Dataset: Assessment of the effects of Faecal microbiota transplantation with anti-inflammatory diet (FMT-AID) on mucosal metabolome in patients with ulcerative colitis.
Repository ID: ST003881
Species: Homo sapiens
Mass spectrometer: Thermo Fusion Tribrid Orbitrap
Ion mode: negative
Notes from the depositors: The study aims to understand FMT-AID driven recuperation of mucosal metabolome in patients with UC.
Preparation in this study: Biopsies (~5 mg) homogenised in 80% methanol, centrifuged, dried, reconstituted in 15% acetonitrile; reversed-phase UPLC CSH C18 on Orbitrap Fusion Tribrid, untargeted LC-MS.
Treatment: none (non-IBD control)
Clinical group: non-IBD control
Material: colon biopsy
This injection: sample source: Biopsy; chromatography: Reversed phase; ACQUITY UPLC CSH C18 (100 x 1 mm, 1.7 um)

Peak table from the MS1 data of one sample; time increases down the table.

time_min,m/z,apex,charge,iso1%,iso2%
11.17,315.255,2.8e4,-,-,-
11.17,395.230,2.1e4,-,-,-
11.17,227.129,1.8e4,-,-,-
11.17,199.098,1.8e4,-,-,-
11.19,423.276,1.9e5,-,-,-
11.19,77.271,1.7e5,-,-,-
11.19,249.150,1.6e5,1,15,-
11.19,399.276,1.4e5,-,-,-
11.19,413.248,7.9e4,-,-,-
11.19,389.247,6.9e4,-,-,-
11.19,299.202,5.3e4,-,-,-
11.19,550.353,2.6e4,-,-,-
11.19,415.245,2.5e4,-,-,-
11.19,341.271,2.1e4,-,-,-
11.22,634.336,2.9e5,-,-,-
11.22,485.069,2.0e5,-,-,-
11.22,448.285,1.5e5,1,23,-
11.22,506.326,1.4e5,1,26,-
11.22,652.294,1.1e5,1,33,-
11.22,583.338,8.2e4,1,27,-
11.22,558.316,7.7e4,1,29,-
11.22,513.065,6.4e4,-,-,-
11.22,638.279,5.0e4,-,-,-
11.22,141.587,2.3e4,-,-,-
11.25,478.263,5.8e4,1,51,-
11.25,239.060,4.7e4,-,-,-
11.25,129.884,3.7e4,-,-,-
11.25,478.345,1.7e4,-,-,-
11.28,479.276,8.6e4,-,-,-
11.28,119.574,5.1e4,-,-,-
11.28,119.699,4.6e4,-,-,-
11.28,481.415,3.3e4,-,-,-
11.28,576.226,2.4e4,-,-,-
11.28,541.291,1.9e4,-,-,-
11.28,119.824,1.8e4,-,-,-
11.31,504.311,2.1e5,-,-,-
11.31,361.216,1.2e5,1,19,26
11.31,536.254,6.3e4,-,-,-
11.31,429.196,3.0e4,-,-,-
11.31,119.575,2.6e4,-,-,-
11.31,563.274,2.6e4,-,-,-
11.31,478.258,2.4e4,-,-,-
11.31,608.254,1.8e4,-,-,-
11.34,399.253,2.1e5,-,-,-
11.34,616.364,1.7e5,1,30,-
11.34,614.270,8.9e4,1,30,-
11.34,367.242,5.5e4,1,24,-
11.34,434.306,3.8e4,-,-,-
11.34,534.359,3.2e4,-,-,-
11.34,608.432,2.4e4,-,-,-
11.34,449.728,1.9e4,-,-,-
11.34,632.230,1.7e4,-,-,-
11.37,436.299,1.2e5,-,-,-
11.37,344.282,1.0e5,-,-,-
11.37,592.325,6.7e4,-,-,-
11.37,100.934,6.3e4,-,-,-
11.40,309.281,2.9e5,1,20,-
11.40,409.206,2.5e5,1,20,-
11.40,436.262,1.7e5,1,26,-
11.40,135.895,1.3e5,-,-,-
11.40,132.900,5.4e4,-,-,-
11.43,437.272,2.1e5,-,-,-
11.43,327.128,1.9e5,-,-,-
11.43,109.071,8.3e4,-,-,-
11.43,109.196,5.7e4,-,-,-
11.43,534.215,4.8e4,-,-,-
11.43,137.892,4.8e4,-,-,-
11.43,109.072,4.1e4,-,-,-
11.43,499.280,4.1e4,-,-,-
11.43,493.743,3.4e4,-,-,-
11.43,109.321,2.9e4,-,-,-
11.43,534.262,1.9e4,-,-,-
11.43,544.319,1.9e4,-,-,-
11.46,516.347,2.9e5,1,27,-
11.46,419.303,2.2e5,1,22,-
11.46,390.316,1.6e5,1,22,28
11.46,257.228,1.6e5,-,-,-
11.46,596.395,1.5e5,1,30,-
11.46,572.260,1.2e5,1,28,-
11.46,325.218,1.1e5,-,-,-
11.46,227.202,1.0e5,-,-,-
11.46,409.273,9.1e4,-,-,-
11.46,494.243,8.8e4,1,26,29
11.46,417.334,6.9e4,-,-,-
11.46,521.262,5.0e4,-,-,-
11.46,337.195,4.5e4,-,-,-
11.46,449.150,3.8e4,-,-,-
11.46,566.242,3.2e4,-,-,-
11.46,590.218,3.2e4,-,-,-
11.46,427.180,2.9e4,-,-,-
11.46,520.246,2.7e4,-,-,-
11.46,622.336,2.6e4,-,-,-
11.46,327.291,2.4e4,-,-,-
11.46,584.215,1.9e4,-,-,-
11.46,263.166,1.8e4,-,-,-
11.49,486.300,2.8e5,1,26,-
11.49,377.143,1.9e5,-,-,-
11.49,534.283,1.1e5,-,-,-
11.49,375.276,5.8e4,-,-,-
11.49,660.351,4.9e4,-,-,-
11.49,582.335,4.8e4,-,-,-
11.49,437.192,3.0e4,-,-,-
11.49,703.479,2.3e4,-,-,-
11.49,721.552,2.3e4,-,-,-
11.49,520.378,2.1e4,-,-,-
11.49,640.248,1.9e4,-,-,-
11.52,98.939,1.9e5,-,-,-
11.52,789.227,1.4e5,1,45,-
11.52,572.299,1.1e5,-,-,-
11.52,594.341,1.0e5,-,-,-
11.52,359.296,9.5e4,1,24,-
11.52,516.324,6.0e4,-,-,-
11.52,345.205,6.0e4,-,-,-
11.52,110.976,5.1e4,-,-,-
11.52,173.468,4.8e4,-,-,-
11.52,703.281,4.3e4,1,30,-
11.52,720.270,3.9e4,-,-,-
11.52,130.947,3.4e4,-,-,-
11.52,576.330,3.3e4,-,-,-
11.52,134.922,2.9e4,-,-,-
11.52,457.282,2.8e4,-,-,-
11.52,395.243,2.6e4,-,-,-
11.55,550.353,2.6e5,1,28,-
11.55,128.950,2.4e5,-,-,-
11.55,133.924,1.4e5,1,10,-
11.55,102.932,1.2e5,-,-,-
11.55,538.226,9.2e4,-,-,-
11.55,117.936,6.6e4,-,-,-
11.55,146.923,5.0e4,-,-,-
11.55,489.287,3.9e4,1,29,-
11.55,406.146,3.8e4,-,-,-
11.55,568.905,2.6e4,-,-,-
11.55,604.863,2.2e4,-,-,-
11.55,602.866,2.2e4,-,-,-
11.55,570.901,2.1e4,-,-,-
11.55,805.547,2.0e4,-,-,-
11.55,217.953,1.8e4,-,-,-
11.55,621.313,1.8e4,-,-,-
11.55,491.361,1.7e4,-,-,-
11.58,369.175,1.2e5,1,14,-
11.58,115.918,8.3e4,-,-,-
11.58,369.211,6.4e4,-,-,-
11.58,130.941,4.3e4,-,-,-
11.58,131.916,3.6e4,-,-,-
11.58,398.178,3.0e4,-,-,-
11.58,355.159,1.9e4,-,-,-
11.58,100.936,1.9e4,-,-,-
11.61,598.275,1.7e5,1,28,-
11.61,520.259,1.1e5,-,-,-
11.61,580.363,1.1e5,1,34,-
11.61,370.297,8.2e4,-,-,-
11.61,479.225,7.0e4,1,26,42
11.61,269.249,5.5e4,-,-,-
11.61,489.254,5.1e4,1,32,-
11.61,547.278,4.5e4,-,-,-
11.61,115.575,4.5e4,-,-,-
11.61,610.231,3.6e4,-,-,-
11.61,398.214,3.5e4,-,-,-
11.61,360.268,3.3e4,-,-,-
11.61,506.244,3.0e4,-,-,-
11.61,115.576,2.8e4,-,-,-
11.61,616.234,2.6e4,-,-,-
11.61,576.281,2.2e4,-,-,-
11.61,636.351,2.1e4,-,-,-
11.61,465.071,2.0e4,-,-,-
11.64,462.320,1.4e5,1,23,-
11.64,592.258,9.8e4,1,26,-
11.64,100.934,7.7e4,-,-,-
11.64,546.262,3.5e4,-,-,-
11.64,100.935,3.5e4,-,-,-
11.64,522.256,3.5e4,-,-,-
11.64,462.271,3.2e4,-,-,-
11.64,410.329,2.9e4,-,-,-
11.64,525.295,2.7e4,-,-,-
11.64,462.337,2.5e4,-,-,-
11.64,660.246,2.2e4,-,-,-
11.64,588.246,2.1e4,-,-,-
11.67,492.311,2.4e5,1,25,-
11.67,494.327,8.7e4,1,24,-
11.67,805.222,3.3e4,-,-,-
11.67,616.286,2.7e4,-,-,-
11.69,353.143,2.1e5,-,-,-
11.69,548.298,1.8e5,1,24,-
11.69,407.190,7.1e4,-,-,-
11.69,401.149,7.0e4,-,-,-
11.69,382.146,6.3e4,-,-,-
11.69,580.236,5.7e4,-,-,-
11.69,538.353,4.7e4,-,-,-
11.69,321.205,2.8e4,-,-,-
11.69,372.118,2.2e4,-,-,-
11.69,440.152,2.1e4,-,-,-
11.69,398.141,2.0e4,-,-,-
11.69,610.269,2.0e4,-,-,-
11.69,761.521,1.9e4,-,-,-
11.69,538.270,1.8e4,-,-,-
11.69,717.495,1.8e4,-,-,-
11.69,606.416,1.7e4,-,-,-
11.72,254.623,1.2e5,-,-,-
11.72,383.176,5.5e4,-,-,-
11.72,365.247,5.1e4,-,-,-
11.72,375.253,2.7e4,-,-,-
11.72,353.307,2.6e4,-,-,-
11.72,451.164,2.3e4,-,-,-
11.72,437.223,2.2e4,-,-,-
11.72,367.245,1.8e4,-,-,-
11.75,620.356,7.0e4,1,27,-
11.75,744.425,3.6e4,1,51,-
11.75,734.396,3.2e4,-,-,-
11.75,155.002,2.5e4,-,-,-
11.75,455.196,2.4e4,-,-,-
11.75,492.347,2.2e4,-,-,-
11.78,518.288,1.9e5,1,22,-
11.78,401.292,1.5e5,1,26,-
11.78,480.346,6.0e4,1,24,-
11.78,622.411,5.9e4,1,33,-
11.78,542.339,5.6e4,-,-,-
11.78,550.226,4.4e4,-,-,-
11.78,506.197,3.8e4,-,-,-
11.78,586.275,3.0e4,-,-,-
11.78,508.259,2.5e4,-,-,-
11.78,393.173,2.4e4,-,-,-
11.78,580.258,2.3e4,-,-,-
11.78,436.193,1.8e4,-,-,-
11.78,544.337,1.8e4,-,-,-
11.81,660.370,9.2e4,1,44,-
11.81,146.923,8.4e4,-,-,-
11.81,391.263,7.8e4,1,23,33
11.81,455.248,7.2e4,1,26,-
11.81,504.347,5.5e4,1,30,-
11.81,198.932,5.3e4,-,-,-
11.81,574.424,5.2e4,1,35,-
11.81,522.285,5.0e4,1,29,-
11.81,524.300,5.0e4,-,-,-
11.81,597.306,3.7e4,-,-,-
11.81,788.546,3.6e4,1,54,-
11.81,379.157,3.3e4,-,-,-
11.81,148.939,3.2e4,-,-,-
11.81,535.311,2.0e4,-,-,-
11.83,532.303,1.5e5,1,25,-
11.83,599.322,5.2e4,1,31,-
11.83,520.378,4.0e4,-,-,-
11.83,564.241,3.6e4,-,-,-
11.83,619.291,2.9e4,-,-,-
11.83,618.379,2.8e4,-,-,-
11.83,564.332,2.7e4,-,-,-
11.83,600.291,2.4e4,-,-,-
11.83,522.274,2.2e4,-,-,-
11.83,328.890,2.1e4,-,-,-
11.83,594.274,2.0e4,-,-,-
11.83,309.175,1.8e4,-,-,-
11.83,390.875,1.7e4,-,-,-
11.86,534.358,1.1e5,1,29,-
11.86,160.977,8.3e4,-,-,-
11.86,471.243,6.6e4,1,24,-
11.86,148.919,3.4e4,-,-,-
11.86,255.125,3.1e4,-,-,-
11.86,365.141,2.4e4,-,-,-
11.89,510.254,1.6e5,1,28,-
11.89,172.991,8.7e4,-,-,-
11.89,304.915,6.7e4,-,-,-
11.89,327.164,4.7e4,-,-,-
11.89,514.286,4.1e4,1,30,-
11.89,102.933,3.6e4,-,-,-
11.89,284.878,3.4e4,-,-,-
11.89,288.937,2.5e4,-,-,-
11.89,440.890,2.3e4,-,-,-
11.89,298.985,1.7e4,-,-,-
11.89,885.552,1.7e4,-,-,-
11.92,328.904,5.6e4,-,-,-
11.92,512.270,5.3e4,1,34,-
11.92,528.265,4.0e4,1,35,-
11.92,423.186,3.5e4,-,-,-
11.92,207.012,3.4e4,-,-,-
11.92,426.227,2.8e4,-,-,-
11.92,268.869,1.9e4,-,-,-
11.92,312.974,1.9e4,-,-,-
11.95,192.929,1.7e5,-,-,-
11.95,146.961,8.3e4,-,-,-
11.95,194.924,6.4e4,-,-,-
11.95,260.917,6.3e4,-,-,-
11.95,367.159,4.0e4,-,-,-
11.95,322.887,3.7e4,-,-,-
11.95,178.949,3.6e4,-,-,-
11.95,372.902,3.0e4,-,-,-
11.95,594.379,2.8e4,-,-,-
11.95,446.907,2.6e4,-,-,-
11.95,188.903,2.4e4,-,-,-
11.95,330.900,2.2e4,-,-,-
11.95,520.268,2.0e4,-,-,-
11.95,209.919,1.9e4,-,-,-
11.95,324.883,1.7e4,-,-,-
11.95,115.925,1.7e4,-,-,-
11.98,170.833,2.1e5,-,-,-
11.98,168.836,1.4e5,-,-,-
11.98,172.830,9.5e4,-,-,-
11.98,200.859,6.4e4,-,-,-
11.98,115.923,6.3e4,-,-,-
11.98,136.863,5.2e4,-,-,-
11.98,260.903,4.4e4,-,-,-
11.98,174.829,3.4e4,-,-,-
11.98,262.912,2.6e4,-,-,-
11.98,172.832,2.5e4,-,-,-
11.98,214.049,2.4e4,-,-,-
11.98,230.870,2.3e4,-,-,-
11.98,237.925,2.3e4,-,-,-
11.98,136.872,2.2e4,-,-,-
11.98,484.238,2.1e4,-,-,-
11.98,347.035,1.8e4,-,-,-
12.01,191.946,1.3e5,-,-,-
12.01,118.927,1.2e5,-,-,-
12.01,191.919,7.8e4,-,-,-
12.01,208.922,5.0e4,-,-,-
12.01,124.894,3.7e4,-,-,-
12.01,246.887,3.5e4,-,-,-
12.01,197.009,2.8e4,-,-,-
12.01,396.892,2.4e4,-,-,-
12.01,249.844,2.2e4,-,-,-
12.01,136.894,2.1e4,-,-,-
12.01,219.833,2.1e4,-,-,-
12.01,159.947,2.1e4,-,-,-
12.01,229.893,1.8e4,-,-,-
12.01,189.861,1.8e4,-,-,-
12.04,215.922,1.7e5,-,-,-
12.04,310.932,1.3e5,-,-,-
12.04,142.929,3.2e4,-,-,-
12.04,315.975,2.8e4,-,-,-
12.04,176.960,2.2e4,-,-,-
12.04,98.949,1.9e4,-,-,-
12.04,217.901,1.7e4,-,-,-
12.07,185.911,5.7e4,-,-,-
12.07,259.934,3.4e4,-,-,-
12.07,100.926,2.9e4,-,-,-
12.07,161.914,2.8e4,-,-,-
12.07,257.049,2.6e4,-,-,-
12.07,182.900,2.2e4,-,-,-
12.07,243.900,2.1e4,-,-,-
12.07,171.947,2.0e4,-,-,-
12.10,136.892,2.6e5,-,-,-
12.10,153.868,2.3e5,-,-,-
12.10,114.934,2.1e5,-,-,-
12.10,155.866,1.5e5,-,-,-
12.10,135.895,8.9e4,-,-,-
12.10,145.924,8.1e4,-,-,-
12.10,343.004,7.3e4,1,32,-
12.10,199.851,4.0e4,-,-,-
12.10,132.900,3.8e4,-,-,-
12.10,177.903,3.1e4,-,-,-
12.10,293.783,3.0e4,-,-,-
12.10,137.892,2.9e4,-,-,-
12.10,291.786,2.7e4,-,-,-
12.10,154.869,2.6e4,-,-,-
12.10,772.339,2.5e4,-,-,-
12.10,83.931,2.0e4,-,-,-
12.10,216.922,1.9e4,-,-,-
12.10,257.919,1.7e4,-,-,-
12.12,136.863,1.2e5,-,-,-
12.12,121.904,5.4e4,-,-,-
12.12,242.976,3.5e4,-,-,-
12.12,216.854,3.3e4,-,-,-
12.12,130.937,2.3e4,-,-,-
12.12,318.876,1.9e4,-,-,-
12.15,119.907,1.9e5,-,-,-
12.15,171.832,2.6e4,-,-,-
12.15,175.969,1.9e4,-,-,-
12.18,129.976,2.3e5,-,-,-
12.18,192.993,3.9e4,-,-,-
12.18,197.963,3.1e4,-,-,-
12.18,345.019,2.8e4,-,-,-
12.18,181.917,2.7e4,-,-,-
12.18,145.942,1.9e4,-,-,-
12.21,101.941,7.1e4,-,-,-
12.21,378.919,6.4e4,-,-,-
12.21,194.906,5.3e4,-,-,-
12.21,243.890,3.2e4,-,-,-
12.21,213.880,3.1e4,-,-,-
12.21,150.983,2.6e4,-,-,-
12.21,270.971,2.6e4,-,-,-
12.24,140.986,1.2e5,-,-,-
12.24,166.924,9.5e4,-,-,-
12.24,165.894,7.3e4,-,-,-
12.24,135.031,5.8e4,-,-,-
12.24,201.906,4.0e4,-,-,-
12.24,329.849,3.4e4,-,-,-
12.24,540.647,2.6e4,-,-,-
12.24,368.890,2.5e4,-,-,-
12.27,163.897,2.2e5,-,-,-
12.27,194.046,3.6e4,-,-,-
12.30,233.861,1.1e5,-,-,-
12.30,300.903,4.2e4,-,-,-
12.30,306.920,4.2e4,-,-,-
12.30,228.960,2.9e4,-,-,-
12.30,234.912,2.0e4,-,-,-
12.33,164.927,2.9e5,-,-,-
12.33,232.915,5.8e4,-,-,-
12.33,121.944,4.4e4,-,-,-
12.33,207.968,3.5e4,-,-,-
12.33,120.908,2.2e4,-,-,-
12.33,520.133,1.8e4,-,-,-
12.33,364.126,1.8e4,-,-,-
12.36,148.950,5.0e4,-,-,-
